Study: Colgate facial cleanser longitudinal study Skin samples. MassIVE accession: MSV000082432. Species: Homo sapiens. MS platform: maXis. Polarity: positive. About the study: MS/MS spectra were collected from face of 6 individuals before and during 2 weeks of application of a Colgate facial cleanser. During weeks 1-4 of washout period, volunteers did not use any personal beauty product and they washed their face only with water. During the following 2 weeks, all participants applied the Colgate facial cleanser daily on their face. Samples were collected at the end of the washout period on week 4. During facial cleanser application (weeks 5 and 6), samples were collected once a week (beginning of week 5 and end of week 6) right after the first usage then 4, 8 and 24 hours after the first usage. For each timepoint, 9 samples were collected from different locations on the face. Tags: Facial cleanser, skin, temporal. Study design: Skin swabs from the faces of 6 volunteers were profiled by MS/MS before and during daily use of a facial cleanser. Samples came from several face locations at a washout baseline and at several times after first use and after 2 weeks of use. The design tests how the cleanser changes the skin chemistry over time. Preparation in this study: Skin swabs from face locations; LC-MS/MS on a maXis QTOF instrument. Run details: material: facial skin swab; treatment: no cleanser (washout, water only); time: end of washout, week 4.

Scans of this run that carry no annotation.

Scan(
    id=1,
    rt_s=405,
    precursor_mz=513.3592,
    ions={
    130.081: 48,
    164.091: 43,
    176.123: 46,
    179.111: 67,
    203.167: 43,
    212.043: 43,
    241.149: 46,
    265.095: 43,
    289.179: 90,
    293.235: 45,
    311.243: 54,
    325.212: 52,
    397.286: 47,
    511.363: 100
}
)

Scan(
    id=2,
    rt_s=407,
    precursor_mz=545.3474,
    ions={
    173.097: 6,
    192.107: 5,
    259.133: 9,
    287.205: 5,
    291.168: 7,
    303.189: 5,
    329.210: 100,
    330.217: 22,
    343.221: 5,
    344.229: 5,
    371.218: 14,
    387.254: 8,
    543.402: 6,
    545.347: 63
}
)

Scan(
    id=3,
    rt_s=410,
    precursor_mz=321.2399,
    ions={
    95.081: 6,
    113.109: 8,
    135.115: 6,
    137.096: 6,
    151.110: 11,
    155.150: 8,
    165.121: 10,
    217.144: 7,
    251.153: 8,
    275.192: 7,
    318.130: 6,
    319.134: 6,
    319.236: 6,
    321.237: 100
}
)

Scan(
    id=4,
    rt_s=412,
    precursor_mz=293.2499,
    ions={
    95.084: 50,
    109.106: 78,
    123.120: 43,
    137.139: 61,
    151.158: 24,
    165.133: 39,
    173.139: 100,
    183.146: 29,
    187.150: 37,
    192.147: 25,
    237.176: 23,
    243.216: 58,
    244.231: 24,
    261.222: 68
}
)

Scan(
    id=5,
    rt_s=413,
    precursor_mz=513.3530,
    ions={
    231.130: 51,
    289.176: 100,
    290.177: 39,
    299.191: 34,
    355.315: 34,
    397.271: 57,
    397.325: 51,
    453.305: 43,
    453.339: 44,
    455.297: 41,
    493.363: 33,
    511.290: 57,
    511.342: 85,
    511.389: 65
}
)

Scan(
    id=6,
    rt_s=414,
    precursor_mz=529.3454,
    ions={
    285.275: 23,
    313.202: 100,
    314.222: 28,
    329.181: 21,
    355.201: 32,
    385.235: 23,
    387.250: 20,
    413.265: 27,
    453.281: 28,
    454.311: 25,
    511.350: 34,
    527.284: 23,
    527.327: 29,
    527.359: 36
}
)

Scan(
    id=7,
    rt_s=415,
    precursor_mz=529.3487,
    ions={
    91.056: 11,
    185.141: 11,
    313.221: 97,
    355.214: 21,
    371.222: 10,
    371.253: 12,
    385.222: 13,
    413.250: 19,
    469.306: 10,
    510.413: 12,
    513.366: 11,
    527.341: 34,
    527.389: 23,
    529.349: 100
}
)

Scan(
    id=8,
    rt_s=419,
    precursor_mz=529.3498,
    ions={
    297.180: 19,
    298.182: 9,
    313.208: 24,
    329.209: 9,
    339.184: 7,
    355.209: 8,
    387.248: 18,
    388.241: 7,
    413.274: 6,
    427.289: 7,
    453.296: 9,
    471.305: 8,
    527.385: 28,
    529.346: 100
}
)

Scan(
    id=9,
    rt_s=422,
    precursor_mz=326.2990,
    ions={
    90.046: 100,
    90.066: 64,
    95.088: 58,
    111.126: 37,
    151.077: 48,
    186.220: 49,
    236.223: 39,
    264.034: 57,
    265.245: 40,
    285.279: 39,
    306.247: 40,
    307.210: 43,
    307.259: 63,
    324.293: 49
}
)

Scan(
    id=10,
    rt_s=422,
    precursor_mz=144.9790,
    ions={
    103.950: 15,
    121.939: 5,
    121.959: 100,
    122.962: 10,
    131.952: 6,
    144.976: 57
}
)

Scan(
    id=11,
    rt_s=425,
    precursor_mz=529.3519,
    ions={
    167.074: 19,
    313.221: 20,
    329.215: 99,
    330.207: 23,
    359.239: 19,
    371.228: 39,
    387.217: 19,
    387.259: 100,
    388.254: 29,
    487.296: 26,
    487.324: 18,
    511.365: 22,
    526.380: 18,
    527.343: 39
}
)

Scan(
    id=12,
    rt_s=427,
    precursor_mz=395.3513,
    ions={
    133.087: 26,
    159.135: 29,
    165.115: 29,
    179.161: 38,
    187.145: 27,
    195.129: 31,
    231.175: 28,
    236.173: 29,
    348.254: 30,
    378.355: 30,
    393.235: 33,
    393.273: 76,
    393.326: 33,
    395.356: 100
}
)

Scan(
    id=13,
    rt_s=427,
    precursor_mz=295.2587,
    ions={
    95.077: 22,
    97.103: 20,
    109.098: 20,
    111.123: 38,
    152.125: 24,
    175.121: 22,
    181.143: 21,
    197.161: 22,
    219.218: 22,
    245.233: 43,
    256.284: 100,
    263.210: 25,
    263.244: 55,
    293.230: 29
}
)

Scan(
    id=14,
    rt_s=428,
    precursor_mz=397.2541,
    ions={
    145.083: 64,
    147.122: 53,
    169.064: 66,
    185.145: 58,
    201.076: 51,
    251.130: 62,
    291.213: 50,
    296.263: 65,
    296.297: 51,
    323.222: 50,
    377.266: 54,
    381.268: 57,
    395.190: 65,
    395.328: 100
}
)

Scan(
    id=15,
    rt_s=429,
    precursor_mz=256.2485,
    ions={
    79.045: 34,
    83.070: 36,
    85.103: 37,
    89.061: 37,
    93.066: 39,
    101.062: 45,
    121.094: 42,
    143.105: 38,
    144.138: 39,
    167.150: 43,
    197.069: 38,
    219.198: 51,
    237.211: 100,
    238.229: 46
}
)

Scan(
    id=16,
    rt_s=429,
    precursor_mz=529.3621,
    ions={
    130.153: 43,
    235.129: 36,
    259.136: 36,
    313.204: 63,
    313.228: 41,
    319.167: 35,
    319.196: 37,
    329.212: 65,
    331.192: 37,
    371.188: 36,
    387.251: 100,
    526.257: 38,
    527.297: 88,
    527.351: 54
}
)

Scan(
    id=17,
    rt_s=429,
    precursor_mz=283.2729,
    ions={
    95.087: 18,
    97.107: 20,
    99.067: 20,
    107.083: 24,
    121.084: 18,
    125.134: 22,
    139.096: 34,
    163.107: 21,
    219.205: 37,
    225.125: 18,
    243.232: 100,
    251.222: 38,
    261.244: 18,
    267.237: 18
}
)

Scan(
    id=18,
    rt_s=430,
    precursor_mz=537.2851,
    ions={
    102.052: 7,
    107.079: 9,
    111.075: 7,
    147.069: 8,
    165.085: 7,
    193.155: 7,
    243.150: 7,
    269.134: 9,
    308.264: 8,
    327.268: 7,
    445.302: 9,
    457.338: 100,
    458.357: 24,
    535.343: 16
}
)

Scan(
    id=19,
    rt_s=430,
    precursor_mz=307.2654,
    ions={
    95.083: 100,
    123.117: 66,
    131.089: 27,
    135.116: 26,
    137.136: 39,
    165.166: 40,
    171.013: 43,
    177.139: 31,
    179.158: 25,
    243.212: 50,
    261.222: 48,
    261.241: 39,
    289.145: 27,
    305.210: 30
}
)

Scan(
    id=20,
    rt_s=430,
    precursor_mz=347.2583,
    ions={
    81.069: 8,
    113.084: 7,
    137.129: 5,
    159.108: 5,
    187.149: 8,
    210.040: 6,
    221.228: 5,
    239.229: 6,
    251.135: 7,
    278.062: 5,
    289.242: 9,
    326.163: 7,
    345.241: 9,
    347.253: 100
}
)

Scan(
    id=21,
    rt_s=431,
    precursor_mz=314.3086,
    ions={
    107.083: 23,
    129.125: 28,
    149.056: 41,
    199.186: 26,
    205.191: 25,
    223.200: 34,
    223.216: 24,
    237.222: 58,
    249.216: 25,
    253.256: 42,
    255.231: 37,
    295.267: 43,
    296.293: 32,
    314.307: 100
}
)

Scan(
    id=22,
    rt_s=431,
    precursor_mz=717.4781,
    ions={
    133.087: 2,
    165.024: 1,
    175.037: 1,
    282.246: 2,
    283.251: 2,
    303.221: 2,
    329.148: 1,
    409.323: 1,
    418.217: 1,
    463.253: 1,
    482.852: 1,
    715.450: 3,
    715.491: 6,
    717.473: 100
}
)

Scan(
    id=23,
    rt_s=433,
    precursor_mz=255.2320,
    ions={
    95.082: 11,
    121.099: 12,
    125.091: 12,
    129.086: 12,
    139.111: 11,
    149.129: 15,
    153.122: 17,
    163.145: 16,
    167.138: 19,
    171.136: 11,
    185.148: 14,
    219.204: 56,
    237.214: 100,
    238.220: 22
}
)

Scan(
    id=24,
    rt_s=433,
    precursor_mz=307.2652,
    ions={
    93.073: 28,
    95.084: 61,
    112.048: 29,
    123.113: 28,
    135.119: 40,
    151.105: 38,
    177.163: 30,
    191.191: 31,
    217.198: 49,
    243.204: 40,
    251.208: 62,
    261.219: 100,
    277.217: 30,
    289.235: 29
}
)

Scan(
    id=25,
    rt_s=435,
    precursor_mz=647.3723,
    ions={
    133.083: 34,
    307.126: 37,
    327.154: 100,
    347.256: 32,
    527.378: 48,
    527.409: 43,
    563.376: 63,
    563.408: 38,
    564.386: 48,
    567.410: 32,
    567.476: 68,
    568.484: 40,
    609.402: 31,
    645.409: 35
}
)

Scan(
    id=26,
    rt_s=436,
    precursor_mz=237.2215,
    ions={
    95.083: 7,
    95.093: 9,
    97.061: 11,
    97.105: 14,
    109.113: 12,
    121.103: 11,
    123.122: 9,
    135.131: 12,
    137.127: 7,
    149.137: 12,
    167.145: 7,
    177.166: 11,
    219.214: 100,
    220.222: 18
}
)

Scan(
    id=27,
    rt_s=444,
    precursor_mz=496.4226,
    ions={
    89.061: 5,
    133.089: 16,
    177.117: 5,
    195.123: 3,
    283.180: 17,
    284.188: 4,
    285.286: 5,
    286.283: 3,
    479.403: 100,
    479.470: 21,
    480.407: 33,
    480.475: 6,
    481.407: 6,
    496.429: 65
}
)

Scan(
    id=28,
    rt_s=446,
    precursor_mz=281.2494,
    ions={
    97.104: 68,
    111.112: 58,
    143.122: 29,
    163.168: 31,
    165.128: 28,
    179.166: 33,
    183.140: 39,
    193.158: 33,
    207.186: 28,
    222.230: 35,
    245.248: 52,
    263.236: 100,
    263.262: 84,
    264.234: 37
}
)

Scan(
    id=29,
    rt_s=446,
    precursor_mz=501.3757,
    ions={
    97.099: 2,
    132.100: 2,
    165.127: 2,
    171.111: 2,
    177.116: 3,
    201.089: 2,
    245.131: 2,
    283.254: 2,
    291.260: 2,
    481.374: 2,
    498.363: 8,
    499.228: 2,
    499.365: 14,
    501.369: 100
}
)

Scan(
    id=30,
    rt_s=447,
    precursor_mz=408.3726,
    ions={
    89.060: 4,
    112.121: 3,
    133.091: 7,
    151.101: 4,
    177.122: 5,
    195.123: 27,
    196.124: 3,
    285.288: 5,
    329.310: 3,
    347.314: 5,
    391.344: 100,
    391.417: 3,
    392.353: 16,
    393.364: 9
}
)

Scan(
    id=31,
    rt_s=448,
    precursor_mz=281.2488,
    ions={
    95.086: 24,
    97.104: 35,
    111.122: 54,
    119.092: 49,
    121.113: 34,
    139.107: 26,
    163.146: 50,
    165.141: 34,
    175.146: 55,
    176.165: 24,
    185.149: 25,
    245.221: 100,
    245.262: 41,
    263.240: 88
}
)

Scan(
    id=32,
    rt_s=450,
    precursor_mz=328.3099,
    ions={
    100.079: 3,
    121.096: 3,
    135.112: 5,
    163.140: 3,
    219.205: 5,
    237.213: 8,
    249.248: 6,
    267.259: 7,
    307.199: 6,
    309.258: 4,
    310.306: 4,
    311.280: 13,
    326.205: 8,
    328.310: 100
}
)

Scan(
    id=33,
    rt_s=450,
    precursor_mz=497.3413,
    ions={
    247.163: 2,
    285.174: 3,
    381.219: 2,
    381.264: 26,
    382.261: 3,
    395.281: 4,
    413.273: 2,
    423.271: 6,
    424.283: 2,
    439.300: 9,
    440.303: 3,
    481.327: 2,
    495.331: 17,
    497.342: 100
}
)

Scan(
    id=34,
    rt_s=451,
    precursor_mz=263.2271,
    ions={
    95.079: 34,
    96.075: 16,
    121.106: 32,
    123.106: 16,
    135.115: 17,
    161.130: 17,
    162.132: 28,
    165.154: 15,
    165.173: 15,
    175.144: 43,
    177.152: 21,
    245.213: 100,
    245.242: 46,
    246.220: 57
}
)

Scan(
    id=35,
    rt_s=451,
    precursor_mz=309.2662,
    ions={
    95.084: 20,
    115.072: 13,
    135.119: 14,
    163.145: 16,
    167.137: 13,
    177.155: 13,
    199.164: 18,
    233.218: 27,
    245.216: 13,
    251.228: 100,
    263.230: 36,
    269.236: 79,
    307.206: 20,
    309.269: 24
}
)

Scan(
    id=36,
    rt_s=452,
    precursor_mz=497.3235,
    ions={
    227.107: 2,
    287.082: 3,
    381.209: 3,
    381.258: 15,
    382.259: 5,
    413.274: 3,
    423.275: 2,
    424.267: 2,
    439.314: 7,
    481.337: 4,
    481.376: 2,
    495.164: 3,
    495.310: 19,
    497.331: 100
}
)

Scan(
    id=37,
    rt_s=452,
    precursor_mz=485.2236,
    ions={
    147.112: 5,
    181.066: 5,
    187.139: 5,
    195.115: 8,
    203.115: 7,
    229.199: 6,
    251.076: 12,
    277.195: 9,
    411.345: 5,
    482.343: 24,
    483.276: 23,
    483.350: 100,
    483.409: 5,
    485.223: 86
}
)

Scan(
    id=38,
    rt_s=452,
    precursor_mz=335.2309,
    ions={
    89.055: 3,
    105.062: 3,
    124.071: 4,
    159.084: 4,
    231.196: 4,
    243.217: 3,
    256.072: 3,
    269.204: 3,
    291.136: 3,
    301.114: 3,
    315.191: 3,
    333.221: 4,
    333.264: 6,
    335.236: 100
}
)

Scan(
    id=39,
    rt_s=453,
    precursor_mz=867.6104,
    ions={
    177.110: 57,
    271.164: 70,
    407.273: 56,
    451.239: 52,
    468.229: 55,
    493.296: 62,
    529.263: 50,
    545.356: 49,
    864.574: 47,
    864.596: 49,
    864.647: 50,
    865.494: 100,
    865.554: 69,
    865.640: 96
}
)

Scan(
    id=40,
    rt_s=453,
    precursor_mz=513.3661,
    ions={
    169.186: 28,
    309.271: 27,
    344.215: 27,
    371.251: 47,
    372.255: 38,
    397.260: 86,
    398.268: 50,
    415.274: 41,
    429.287: 46,
    455.310: 48,
    456.312: 31,
    510.355: 41,
    511.288: 43,
    511.332: 100
}
)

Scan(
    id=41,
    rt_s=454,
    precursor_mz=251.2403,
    ions={
    95.083: 21,
    101.057: 12,
    109.103: 21,
    111.121: 15,
    121.108: 18,
    127.112: 25,
    135.109: 18,
    137.126: 13,
    139.150: 12,
    151.156: 15,
    163.152: 13,
    167.143: 15,
    228.028: 11,
    233.224: 100
}
)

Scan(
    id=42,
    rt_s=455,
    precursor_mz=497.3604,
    ions={
    111.107: 12,
    207.108: 15,
    241.215: 16,
    355.257: 11,
    381.260: 58,
    381.289: 100,
    382.292: 33,
    383.294: 13,
    395.299: 10,
    423.245: 10,
    439.347: 14,
    480.006: 10,
    495.299: 19,
    495.371: 37
}
)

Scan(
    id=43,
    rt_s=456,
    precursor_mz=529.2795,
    ions={
    97.058: 12,
    185.113: 11,
    207.096: 13,
    209.112: 12,
    221.143: 18,
    249.156: 12,
    265.133: 11,
    276.235: 12,
    283.152: 33,
    355.226: 12,
    371.215: 16,
    431.279: 13,
    527.448: 18,
    529.283: 100
}
)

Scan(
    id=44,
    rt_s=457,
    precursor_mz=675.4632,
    ions={
    125.135: 2,
    133.084: 2,
    173.091: 2,
    309.095: 2,
    347.248: 3,
    348.248: 2,
    348.276: 2,
    349.275: 3,
    420.235: 2,
    421.272: 2,
    672.416: 2,
    673.436: 2,
    673.510: 3,
    675.454: 100
}
)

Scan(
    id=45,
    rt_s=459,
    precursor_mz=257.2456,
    ions={
    85.100: 30,
    89.052: 42,
    103.083: 84,
    132.084: 30,
    135.116: 100,
    137.090: 42,
    149.087: 32,
    173.151: 89,
    181.155: 38,
    194.128: 31,
    201.183: 80,
    215.166: 29,
    219.215: 40,
    239.228: 29
}
)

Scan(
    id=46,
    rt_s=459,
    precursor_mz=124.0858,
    ions={
    121.967: 5,
    124.087: 100
}
)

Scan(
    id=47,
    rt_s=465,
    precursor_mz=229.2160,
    ions={
    97.102: 28,
    193.125: 11,
    201.188: 28,
    211.129: 19,
    229.218: 100
}
)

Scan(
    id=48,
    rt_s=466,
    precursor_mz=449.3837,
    ions={
    89.059: 22,
    97.097: 13,
    107.068: 12,
    133.081: 37,
    157.099: 15,
    177.107: 12,
    183.122: 10,
    195.117: 13,
    200.210: 12,
    239.149: 100,
    333.324: 11,
    361.260: 13,
    361.343: 10,
    447.313: 15
}
)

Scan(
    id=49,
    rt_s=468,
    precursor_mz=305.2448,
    ions={
    107.081: 2,
    121.098: 3,
    121.113: 3,
    135.124: 3,
    171.020: 2,
    200.050: 2,
    223.109: 2,
    247.241: 2,
    251.181: 1,
    259.211: 1,
    287.225: 2,
    305.244: 100
}
)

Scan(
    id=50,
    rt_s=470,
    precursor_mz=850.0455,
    ions={
    167.143: 9,
    245.944: 17,
    254.966: 9,
    460.985: 10,
    477.292: 9,
    554.019: 9,
    675.949: 8,
    675.990: 17,
    807.999: 100,
    808.941: 11,
    808.998: 26,
    810.013: 10,
    847.542: 12,
    848.530: 9
}
)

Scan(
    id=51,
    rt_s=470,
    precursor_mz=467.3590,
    ions={
    95.086: 19,
    109.103: 18,
    123.121: 20,
    163.143: 27,
    191.104: 19,
    217.197: 22,
    293.187: 23,
    407.324: 100,
    408.311: 36,
    408.337: 26,
    411.356: 21,
    465.322: 21,
    465.349: 40,
    467.359: 93
}
)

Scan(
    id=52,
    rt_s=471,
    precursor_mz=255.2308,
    ions={
    109.100: 16,
    111.079: 10,
    125.100: 13,
    127.115: 19,
    135.114: 9,
    157.125: 9,
    167.145: 11,
    170.120: 9,
    191.180: 33,
    205.188: 16,
    209.193: 22,
    223.203: 38,
    224.207: 9,
    255.227: 100
}
)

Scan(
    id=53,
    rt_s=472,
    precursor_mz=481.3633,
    ions={
    107.082: 1,
    113.133: 1,
    116.047: 1,
    121.069: 1,
    191.100: 1,
    219.132: 1,
    223.068: 1,
    267.116: 1,
    317.245: 1,
    331.233: 1,
    444.338: 1,
    447.167: 1,
    479.347: 4,
    481.362: 100
}
)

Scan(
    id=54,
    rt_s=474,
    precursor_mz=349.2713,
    ions={
    95.052: 12,
    151.114: 10,
    165.161: 10,
    171.033: 11,
    213.075: 4,
    293.170: 8,
    305.234: 8,
    306.256: 11,
    311.162: 5,
    345.233: 11,
    347.136: 9,
    347.214: 8,
    347.284: 5,
    349.270: 100
}
)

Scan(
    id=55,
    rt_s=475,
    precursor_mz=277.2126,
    ions={
    105.075: 100,
    109.103: 59,
    147.120: 61,
    203.097: 64,
    205.081: 83,
    219.064: 51,
    233.131: 89
}
)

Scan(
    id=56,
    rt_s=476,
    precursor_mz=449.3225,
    ions={
    111.082: 8,
    118.086: 9,
    139.070: 5,
    159.113: 8,
    187.106: 9,
    301.184: 6,
    347.189: 6,
    353.301: 8,
    389.181: 7,
    391.297: 7,
    432.094: 6,
    432.242: 6,
    447.331: 14,
    449.319: 100
}
)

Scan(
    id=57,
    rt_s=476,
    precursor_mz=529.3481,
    ions={
    100.039: 17,
    141.057: 13,
    197.059: 13,
    228.140: 18,
    235.146: 14,
    245.137: 20,
    267.216: 13,
    321.219: 12,
    342.175: 14,
    344.224: 17,
    371.251: 13,
    510.455: 15,
    527.375: 24,
    529.340: 100
}
)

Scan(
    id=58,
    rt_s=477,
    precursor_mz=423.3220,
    ions={
    96.089: 10,
    121.098: 12,
    147.111: 8,
    179.170: 11,
    191.184: 9,
    195.122: 8,
    203.174: 10,
    233.123: 10,
    241.207: 8,
    259.191: 7,
    263.127: 7,
    421.243: 9,
    421.359: 9,
    423.322: 100
}
)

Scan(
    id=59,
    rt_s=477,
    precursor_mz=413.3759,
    ions={
    95.088: 7,
    119.089: 5,
    123.119: 5,
    141.088: 5,
    155.105: 5,
    213.163: 5,
    241.195: 6,
    255.210: 15,
    273.216: 5,
    297.254: 9,
    395.371: 42,
    396.369: 18,
    411.295: 8,
    413.381: 100
}
)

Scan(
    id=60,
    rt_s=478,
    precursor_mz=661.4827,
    ions={
    139.150: 4,
    223.136: 5,
    230.141: 4,
    242.281: 7,
    265.120: 4,
    301.128: 4,
    353.233: 5,
    356.306: 4,
    393.360: 4,
    579.452: 4,
    645.437: 5,
    659.439: 9,
    659.469: 9,
    661.482: 100
}
)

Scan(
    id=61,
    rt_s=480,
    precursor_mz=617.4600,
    ions={
    87.039: 3,
    133.088: 7,
    175.133: 3,
    189.117: 3,
    242.153: 3,
    317.173: 5,
    319.187: 8,
    325.264: 3,
    342.215: 4,
    372.249: 3,
    598.410: 4,
    599.373: 3,
    615.428: 4,
    617.458: 100
}
)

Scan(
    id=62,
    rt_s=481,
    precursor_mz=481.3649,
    ions={
    86.033: 2,
    109.098: 2,
    147.120: 2,
    191.101: 3,
    192.139: 2,
    223.129: 3,
    273.136: 2,
    279.231: 2,
    285.240: 2,
    361.189: 2,
    479.223: 2,
    479.275: 3,
    479.367: 19,
    481.366: 100
}
)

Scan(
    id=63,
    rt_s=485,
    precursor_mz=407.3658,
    ions={
    137.124: 7,
    161.131: 10,
    175.149: 7,
    177.161: 10,
    189.163: 12,
    191.178: 7,
    213.160: 11,
    215.176: 13,
    227.177: 9,
    229.190: 12,
    241.193: 10,
    257.226: 10,
    323.266: 7,
    407.362: 100
}
)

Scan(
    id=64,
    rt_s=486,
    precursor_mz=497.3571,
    ions={
    175.144: 5,
    205.158: 5,
    301.171: 6,
    381.281: 20,
    382.276: 6,
    383.278: 5,
    399.291: 13,
    439.322: 10,
    440.318: 11,
    476.430: 5,
    494.417: 6,
    495.341: 14,
    495.370: 20,
    497.359: 100
}
)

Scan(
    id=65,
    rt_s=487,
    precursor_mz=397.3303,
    ions={
    125.084: 21,
    126.098: 29,
    127.114: 15,
    143.107: 54,
    173.094: 15,
    187.031: 22,
    217.189: 23,
    237.255: 19,
    297.107: 16,
    361.302: 25,
    377.279: 17,
    379.326: 52,
    395.365: 22,
    397.335: 100
}
)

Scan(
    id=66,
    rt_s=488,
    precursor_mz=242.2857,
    ions={
    114.980: 4,
    121.107: 21,
    122.109: 14,
    233.214: 12,
    242.286: 100
}
)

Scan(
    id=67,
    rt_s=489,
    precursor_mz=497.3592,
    ions={
    119.046: 7,
    176.114: 10,
    193.125: 7,
    195.096: 8,
    223.131: 8,
    257.243: 7,
    300.199: 7,
    340.248: 7,
    398.336: 7,
    409.317: 9,
    483.368: 7,
    495.308: 8,
    495.352: 20,
    497.359: 100
}
)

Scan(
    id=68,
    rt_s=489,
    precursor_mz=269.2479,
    ions={
    93.078: 11,
    95.086: 13,
    97.068: 11,
    111.087: 9,
    125.135: 13,
    135.119: 9,
    149.138: 13,
    205.200: 27,
    211.204: 14,
    219.213: 29,
    223.217: 11,
    237.219: 77,
    238.219: 19,
    269.251: 100
}
)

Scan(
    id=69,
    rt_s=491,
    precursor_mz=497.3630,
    ions={
    113.074: 65,
    175.153: 54,
    209.120: 100,
    217.183: 62,
    331.224: 48,
    355.250: 52,
    412.244: 52,
    438.297: 59,
    465.370: 50,
    477.402: 66,
    482.228: 50,
    495.217: 68,
    495.304: 54,
    495.357: 78
}
)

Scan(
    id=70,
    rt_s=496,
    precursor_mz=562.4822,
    ions={
    159.141: 12,
    197.081: 13,
    235.195: 13,
    264.241: 12,
    306.234: 16,
    316.260: 12,
    514.450: 17,
    526.456: 17,
    527.468: 12,
    544.467: 88,
    545.472: 14,
    546.491: 12,
    559.388: 12,
    562.477: 100
}
)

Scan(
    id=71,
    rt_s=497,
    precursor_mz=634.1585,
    ions={
    135.128: 50,
    227.043: 36,
    233.117: 31,
    255.152: 32,
    265.152: 33,
    271.228: 40,
    287.010: 32,
    373.092: 48,
    446.139: 32,
    631.332: 32,
    631.428: 78,
    631.468: 100,
    632.453: 54,
    632.491: 32
}
)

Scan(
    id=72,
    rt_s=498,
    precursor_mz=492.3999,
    ions={
    96.093: 65,
    105.070: 100,
    147.081: 56,
    149.101: 54,
    150.003: 65,
    156.101: 69,
    173.135: 83,
    202.174: 77,
    219.210: 54,
    237.139: 56,
    243.161: 81,
    281.245: 72,
    437.349: 51,
    475.386: 81
}
)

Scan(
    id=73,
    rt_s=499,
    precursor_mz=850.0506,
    ions={
    154.122: 9,
    178.169: 8,
    233.172: 8,
    255.219: 7,
    319.925: 12,
    363.176: 8,
    372.244: 7,
    451.948: 15,
    655.961: 9,
    675.984: 16,
    807.989: 100,
    808.988: 21,
    847.560: 12,
    850.039: 37
}
)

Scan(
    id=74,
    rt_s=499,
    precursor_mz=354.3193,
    ions={
    77.000: 21,
    117.070: 55,
    140.110: 30,
    183.062: 33,
    183.098: 24,
    230.142: 32,
    277.270: 22,
    311.271: 30,
    327.288: 52,
    331.310: 100,
    332.300: 36,
    352.205: 58,
    352.328: 22,
    354.318: 95
}
)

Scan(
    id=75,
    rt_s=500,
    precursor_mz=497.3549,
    ions={
    167.103: 56,
    183.095: 100,
    184.103: 41,
    193.131: 37,
    202.127: 41,
    235.059: 44,
    249.153: 40,
    289.173: 40,
    295.245: 46,
    338.253: 65,
    376.215: 53,
    440.323: 39,
    495.337: 73,
    495.361: 69
}
)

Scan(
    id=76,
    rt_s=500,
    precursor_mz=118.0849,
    ions={
    90.506: 5,
    118.085: 100
}
)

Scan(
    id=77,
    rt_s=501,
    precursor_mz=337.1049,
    ions={
    112.080: 16,
    165.097: 4,
    195.177: 7,
    234.127: 7,
    240.251: 7,
    240.272: 10,
    255.211: 12,
    278.168: 7,
    295.121: 8,
    323.262: 8,
    335.180: 11,
    335.217: 16,
    337.108: 100
}
)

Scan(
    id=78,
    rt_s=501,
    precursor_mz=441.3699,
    ions={
    109.102: 50,
    149.135: 51,
    177.162: 61,
    187.150: 39,
    203.181: 45,
    215.178: 48,
    239.177: 39,
    257.221: 38,
    325.303: 43,
    423.348: 55,
    423.381: 41,
    425.387: 50,
    439.361: 70,
    441.364: 100
}
)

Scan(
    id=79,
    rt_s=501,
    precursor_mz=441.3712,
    ions={
    123.132: 34,
    149.127: 37,
    183.140: 31,
    203.181: 33,
    217.194: 46,
    229.206: 31,
    239.240: 28,
    257.239: 37,
    258.225: 31,
    287.246: 24,
    423.375: 75,
    424.360: 36,
    439.304: 35,
    439.358: 100
}
)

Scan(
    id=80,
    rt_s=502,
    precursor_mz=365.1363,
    ions={
    112.063: 20,
    251.263: 22,
    254.165: 19,
    259.266: 16,
    261.152: 7,
    291.233: 35,
    302.177: 14,
    326.341: 5,
    348.250: 18,
    353.103: 22,
    363.107: 20,
    363.182: 27,
    363.228: 16,
    365.140: 100
}
)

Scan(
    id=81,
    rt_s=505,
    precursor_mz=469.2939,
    ions={
    85.042: 2,
    101.065: 3,
    135.066: 4,
    136.976: 2,
    171.125: 2,
    195.165: 2,
    219.123: 2,
    235.149: 2,
    241.218: 2,
    451.379: 2,
    466.423: 2,
    467.274: 3,
    467.399: 3,
    469.300: 100
}
)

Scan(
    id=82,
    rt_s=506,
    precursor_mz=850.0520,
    ions={
    125.098: 13,
    173.117: 12,
    227.937: 11,
    319.936: 15,
    328.976: 12,
    431.970: 11,
    469.334: 16,
    675.994: 20,
    676.048: 13,
    807.900: 24,
    808.007: 100,
    808.069: 65,
    809.001: 18,
    809.068: 19
}
)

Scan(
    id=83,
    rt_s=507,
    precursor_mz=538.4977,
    ions={
    117.096: 10,
    254.246: 13,
    266.246: 22,
    267.251: 9,
    281.299: 24,
    282.235: 34,
    282.281: 100,
    283.298: 21,
    284.261: 20,
    299.298: 21,
    299.347: 13,
    314.260: 11,
    521.472: 10,
    538.494: 26
}
)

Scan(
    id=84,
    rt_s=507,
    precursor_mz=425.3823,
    ions={
    81.070: 84,
    109.100: 87,
    137.127: 93,
    149.123: 85,
    163.141: 69,
    187.164: 66,
    193.208: 65,
    207.174: 63,
    215.193: 78,
    217.194: 84,
    229.188: 80,
    295.154: 65,
    407.354: 62,
    407.397: 100
}
)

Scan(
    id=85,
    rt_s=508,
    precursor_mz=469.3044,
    ions={
    99.025: 35,
    129.118: 32,
    159.120: 33,
    170.094: 35,
    177.073: 32,
    213.133: 100,
    317.119: 36,
    338.294: 45,
    366.034: 41,
    373.210: 34,
    397.398: 31,
    401.329: 30,
    466.370: 79,
    466.392: 85
}
)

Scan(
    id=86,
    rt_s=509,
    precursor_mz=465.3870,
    ions={
    93.069: 46,
    121.104: 43,
    161.035: 38,
    178.118: 44,
    181.075: 34,
    183.122: 46,
    211.115: 33,
    225.041: 34,
    235.126: 44,
    265.252: 35,
    429.302: 38,
    447.247: 58,
    463.220: 43,
    463.359: 100
}
)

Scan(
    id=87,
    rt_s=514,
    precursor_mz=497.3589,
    ions={
    182.075: 49,
    183.114: 45,
    195.101: 51,
    236.232: 66,
    255.067: 51,
    277.931: 51,
    315.073: 47,
    439.145: 49,
    439.322: 72,
    439.366: 74,
    440.353: 81,
    495.302: 97,
    495.350: 100,
    495.421: 46
}
)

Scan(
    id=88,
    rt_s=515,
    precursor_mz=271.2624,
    ions={
    93.076: 11,
    123.116: 9,
    168.141: 11,
    189.106: 11,
    201.185: 9,
    205.198: 9,
    227.088: 9,
    227.141: 9,
    243.232: 100,
    244.223: 8,
    245.088: 11,
    261.239: 19,
    261.259: 33,
    262.245: 9
}
)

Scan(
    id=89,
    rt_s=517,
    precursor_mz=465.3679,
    ions={
    153.122: 53,
    157.131: 39,
    169.115: 41,
    171.129: 42,
    180.103: 47,
    224.063: 43,
    264.294: 43,
    265.121: 39,
    306.035: 52,
    315.246: 44,
    462.359: 44,
    463.237: 65,
    463.357: 100,
    463.400: 68
}
)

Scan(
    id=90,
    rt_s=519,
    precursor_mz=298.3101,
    ions={
    105.042: 29,
    107.090: 27,
    109.104: 45,
    111.091: 32,
    111.113: 29,
    125.086: 33,
    140.120: 35,
    177.137: 25,
    198.960: 25,
    219.101: 25,
    251.238: 100,
    254.974: 39,
    265.247: 27,
    266.275: 28
}
)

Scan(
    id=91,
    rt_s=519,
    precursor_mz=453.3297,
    ions={
    123.035: 13,
    158.097: 17,
    173.120: 11,
    174.124: 12,
    180.149: 11,
    230.195: 12,
    247.131: 11,
    379.221: 10,
    405.180: 12,
    413.238: 11,
    422.825: 14,
    450.398: 11,
    451.292: 13,
    453.334: 100
}
)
